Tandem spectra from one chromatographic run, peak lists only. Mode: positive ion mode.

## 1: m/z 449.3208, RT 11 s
449.324=1000  449.318=541  59.072=459  59.062=919

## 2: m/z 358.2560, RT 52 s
358.260=740  358.255=1000  341.156=85  341.104=260  341.096=477  341.091=349  300.275=85  298.288=85  59.060=43

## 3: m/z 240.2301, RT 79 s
240.233=1000  198.084=123  195.122=123  180.977=436  127.092=190  127.083=252

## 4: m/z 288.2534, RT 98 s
288.254=366  288.249=277  271.269=732  271.265=1000  271.260=822  271.251=277  271.211=179  230.242=366  159.136=179  113.132=179

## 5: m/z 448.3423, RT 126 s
448.349=547  448.343=725  448.337=1000  363.798=44  344.024=44  341.921=44  341.017=44  340.222=44  340.188=44  333.294=44
317.179=44  315.106=44  99.115=44  71.086=44

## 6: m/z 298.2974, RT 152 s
266.259=718  266.254=1000  266.243=437  256.956=282  248.252=437  248.246=859  248.234=282  150.135=282  111.121=282

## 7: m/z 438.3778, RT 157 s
438.383=1000  438.374=652  421.364=250  421.344=348  239.152=98  59.071=49

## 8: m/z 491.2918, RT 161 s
491.295=822  491.289=1000  450.118=115  435.232=236  435.217=115  416.453=57  379.164=115  59.060=57

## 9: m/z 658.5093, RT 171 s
658.509=1000  518.326=139  258.117=69

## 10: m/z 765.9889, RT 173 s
765.997=652  765.985=1000  519.328=152  518.336=451  518.323=549  518.317=451  518.311=250  518.304=201

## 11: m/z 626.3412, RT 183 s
626.344=756  626.337=1000  566.318=163  544.334=333  544.325=415  104.108=163

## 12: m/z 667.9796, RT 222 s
667.984=820  667.977=1000  659.470=67  623.841=47  605.810=47

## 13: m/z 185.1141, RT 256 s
185.115=886  185.111=1000  170.111=54  170.092=109  125.022=109  84.084=168  59.068=109  58.066=54

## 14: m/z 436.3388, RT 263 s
436.335=1000  419.374=459  419.362=384  419.356=233  418.076=150  391.297=233  391.291=384  391.285=308  391.280=534  391.274=308
377.129=150  149.033=150  149.020=150

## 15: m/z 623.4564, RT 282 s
623.457=476  623.450=1000  514.310=25  499.872=25  375.347=25  313.294=25  295.100=25  225.250=25  59.060=51

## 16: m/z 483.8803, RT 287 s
483.882=1000  475.866=85  475.376=174  475.366=349  475.348=132  466.850=85  57.072=43

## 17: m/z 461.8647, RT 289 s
461.867=366  461.861=366  453.344=160  445.136=526  445.124=1000  445.118=840  445.112=577  445.106=526  429.090=423  341.012=211
341.007=160

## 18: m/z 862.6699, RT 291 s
862.672=1000  862.659=781  803.088=53  802.916=53  802.792=53  800.867=53  800.759=53  800.140=53  779.993=53  760.977=53
648.804=53

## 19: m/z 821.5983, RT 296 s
821.606=532  821.598=1000  777.874=93  760.963=46  722.852=46  717.880=46  222.150=46

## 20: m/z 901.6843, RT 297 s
901.695=1000  901.686=831  901.678=825  840.058=53  839.956=53  839.767=53  839.399=53  818.357=53  796.700=53  783.527=53
779.964=53  778.303=53  777.815=53  762.780=53  733.894=53  561.930=53  487.132=53  424.213=53

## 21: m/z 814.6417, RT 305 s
814.647=845  814.639=1000  728.588=103  413.264=52

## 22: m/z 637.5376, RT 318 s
637.541=1000  628.948=437

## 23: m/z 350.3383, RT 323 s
350.340=1000  350.335=526  333.289=103  171.122=103  151.094=103

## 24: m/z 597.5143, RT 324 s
597.519=738  597.509=1000  580.491=103  580.478=154  580.471=50  579.481=50  537.130=50  59.064=25

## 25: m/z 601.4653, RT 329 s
601.471=1000  601.464=592  601.457=728  592.912=136  85.106=44

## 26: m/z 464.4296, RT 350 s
464.433=799  464.427=1000  447.427=402  447.413=853  447.395=799  447.386=299  447.117=250  447.108=152  431.077=152

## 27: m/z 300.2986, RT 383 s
300.301=132  286.845=43  283.302=43  283.259=43  283.219=43  283.186=260  283.181=477  283.174=1000  283.169=608  283.162=260
133.089=85  89.061=85  59.067=85

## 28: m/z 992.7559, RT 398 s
992.756=696  992.747=1000  930.772=42  930.720=42  919.268=42  914.750=42  905.411=42  905.165=42  904.812=42  903.087=42
889.771=42  806.871=42

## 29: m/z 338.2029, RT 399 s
338.205=1000  324.129=196  84.084=392  59.073=392  59.068=392  59.061=608

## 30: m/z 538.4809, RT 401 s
538.488=1000  538.479=777  521.142=168  283.048=109

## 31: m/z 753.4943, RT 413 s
753.502=1000  753.487=681  751.134=87  692.075=44  691.915=44  673.549=44  662.019=44  649.890=44  647.856=44  184.072=44
133.089=44

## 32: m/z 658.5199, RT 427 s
658.513=1000  641.475=138  497.386=409  497.367=409  371.296=44

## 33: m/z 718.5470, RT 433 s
718.550=646  718.543=1000  652.399=69  184.070=139

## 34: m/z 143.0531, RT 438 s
125.023=392  102.090=608  101.106=608  101.038=392  101.003=392  84.082=804  84.080=1000  82.997=608  59.066=608

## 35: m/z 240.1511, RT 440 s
240.154=772  240.147=1000  223.136=109  180.974=217  127.089=337  127.084=663  127.081=337  85.042=217  84.085=217

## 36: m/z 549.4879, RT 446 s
549.490=750  549.483=1000  541.396=98  540.899=98  532.403=98  445.934=98

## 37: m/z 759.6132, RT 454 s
759.623=699  759.611=494  759.603=574  701.574=586  701.567=787  701.556=1000  701.548=755  701.533=832  701.518=249  701.511=205

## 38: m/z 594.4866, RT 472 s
594.491=1000  594.484=965  97.105=35

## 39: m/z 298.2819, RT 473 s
298.285=547  298.280=1000  266.266=182  266.257=271  266.247=89  256.960=138  248.244=182  136.122=89

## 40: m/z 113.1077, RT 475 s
113.106=1000  95.056=52  71.950=52  71.067=52  71.049=52  70.066=52  69.031=52  69.013=52  68.046=52  67.055=52
58.071=52  57.082=52  57.072=52  56.057=52  55.020=52

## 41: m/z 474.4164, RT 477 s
474.418=1000  416.378=250  416.372=299  416.361=549  416.355=201  59.061=152

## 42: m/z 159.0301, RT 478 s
159.034=252  159.031=252  117.099=71  99.979=71  98.980=408  98.977=1000  98.974=596  54.992=74

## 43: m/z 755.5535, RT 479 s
755.564=668  755.552=1000  755.544=542  570.565=125  570.548=206  570.527=81  184.070=40

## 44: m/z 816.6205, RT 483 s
816.631=901  816.623=1000  758.587=219  758.564=305  758.556=352  758.544=176  758.533=176

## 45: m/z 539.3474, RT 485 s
539.343=1000  522.144=196  481.280=196  281.050=196  59.066=304  59.060=98

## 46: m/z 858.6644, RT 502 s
858.676=767  858.664=674  858.655=674  800.639=542  800.615=868  800.603=502  800.595=1000  800.567=181

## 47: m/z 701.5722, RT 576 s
701.572=1000  683.587=326  683.580=658  683.569=545  683.558=765  683.543=658  683.528=273  539.535=166  521.520=219  521.513=273

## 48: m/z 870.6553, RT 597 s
870.658=712  870.649=1000  812.625=280  812.609=441  812.601=402  812.581=280  786.605=201

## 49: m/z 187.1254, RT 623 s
187.127=1000  169.960=98  145.092=152  104.992=201  88.029=201  88.023=201  55.057=49

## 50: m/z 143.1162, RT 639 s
143.117=1000  143.113=680  101.104=182  101.009=138  84.085=227  84.080=182  83.003=138  83.000=89  59.063=138

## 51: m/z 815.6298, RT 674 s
815.642=1000  815.629=952  757.645=328  757.633=274  757.625=548  757.614=548  757.598=441  757.583=220

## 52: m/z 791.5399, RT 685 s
791.545=726  791.537=1000  748.500=113  184.073=54

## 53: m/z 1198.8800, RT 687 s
1198.892=454  1198.882=1000  1198.863=859  1178.933=88  809.599=88

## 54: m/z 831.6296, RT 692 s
831.635=1000  831.623=691  801.377=34  796.569=34  787.808=34  772.579=34  772.516=34  772.285=34  771.594=34  770.593=34
770.550=34  765.738=34  722.548=34  698.692=34  648.623=34  629.525=34  603.555=34  355.058=34

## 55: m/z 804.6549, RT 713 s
804.663=1000  804.651=1000  746.609=778  746.598=719  746.590=655  746.578=778

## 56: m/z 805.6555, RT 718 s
805.667=872  805.655=1000  805.647=866  747.642=325  747.619=586  747.603=911  747.584=586  746.615=127

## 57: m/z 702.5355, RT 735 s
702.537=811  702.526=1000  390.280=97  339.285=151  88.119=49

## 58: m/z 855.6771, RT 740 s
855.682=733  855.674=420  819.565=103  803.794=103  797.633=1000  797.621=687  797.613=636  797.601=472  797.589=369  796.640=108

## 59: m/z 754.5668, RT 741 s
754.578=846  754.566=1000  692.853=51  666.900=51  623.093=51  613.541=51  594.871=51  574.577=51  539.695=51  486.272=51
485.263=51  393.311=51  117.102=51

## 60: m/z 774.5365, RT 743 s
774.902=38  774.670=147  774.639=682  774.631=500  774.623=1000  774.611=699  774.599=699  774.591=486  774.580=521  774.572=685
774.564=534  774.556=901  774.540=935  774.532=641  774.521=599  774.497=212  774.466=106

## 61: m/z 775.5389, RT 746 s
775.547=736  775.536=1000  59.069=42

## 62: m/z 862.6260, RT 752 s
862.628=1000  862.620=949  184.076=114

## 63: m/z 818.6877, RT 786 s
818.689=724  760.652=640  760.640=1000  760.632=521  760.621=517  760.613=437

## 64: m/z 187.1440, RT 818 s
169.980=196  169.960=608  145.924=392  145.098=608  145.094=1000  127.963=392  127.085=392  104.987=392  88.021=608  87.048=392
55.057=196

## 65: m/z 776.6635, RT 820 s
776.664=711  776.652=1000  184.074=134

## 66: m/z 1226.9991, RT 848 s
1227.011=766  1226.996=970  1226.986=1000  787.654=76

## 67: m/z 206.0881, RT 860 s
206.090=192  150.037=229  150.031=308  150.026=1000  150.023=575  149.028=384  149.022=462  149.019=384  149.016=117  146.914=192

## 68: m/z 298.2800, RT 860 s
298.282=1000  266.259=223  266.254=386  266.236=109  256.960=277  248.248=168  248.241=168  242.221=109  178.174=109  136.122=109

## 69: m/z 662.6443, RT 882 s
662.644=1000  644.652=466  644.644=546  644.630=856  644.619=625  644.612=352  644.605=273

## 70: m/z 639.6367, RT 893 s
639.639=1000  639.629=759  621.630=277

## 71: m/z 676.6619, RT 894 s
676.665=504  676.658=1000  658.686=85  658.671=194  658.660=348  658.653=413  658.646=583  658.628=325  658.606=44

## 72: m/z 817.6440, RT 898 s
817.762=271  817.738=150  817.722=233  817.714=271  817.706=496  817.693=308  817.681=384  817.673=421  817.661=579  817.649=1000
817.641=617  817.633=880  817.617=459  817.604=534  817.592=195  817.584=195  817.572=150  817.512=150

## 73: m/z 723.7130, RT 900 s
723.767=140  723.748=358  723.736=403  723.713=846  723.702=720  723.691=1000  723.672=252  723.664=177  723.645=314  723.611=174
723.523=140  723.504=208  723.485=208  723.459=140

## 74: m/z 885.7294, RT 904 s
885.742=1000  885.734=944  885.726=815  868.690=174  576.503=174

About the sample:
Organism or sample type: Homo sapiens
Preparation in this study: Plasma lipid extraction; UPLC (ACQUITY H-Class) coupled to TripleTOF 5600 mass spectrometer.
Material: plasma
Data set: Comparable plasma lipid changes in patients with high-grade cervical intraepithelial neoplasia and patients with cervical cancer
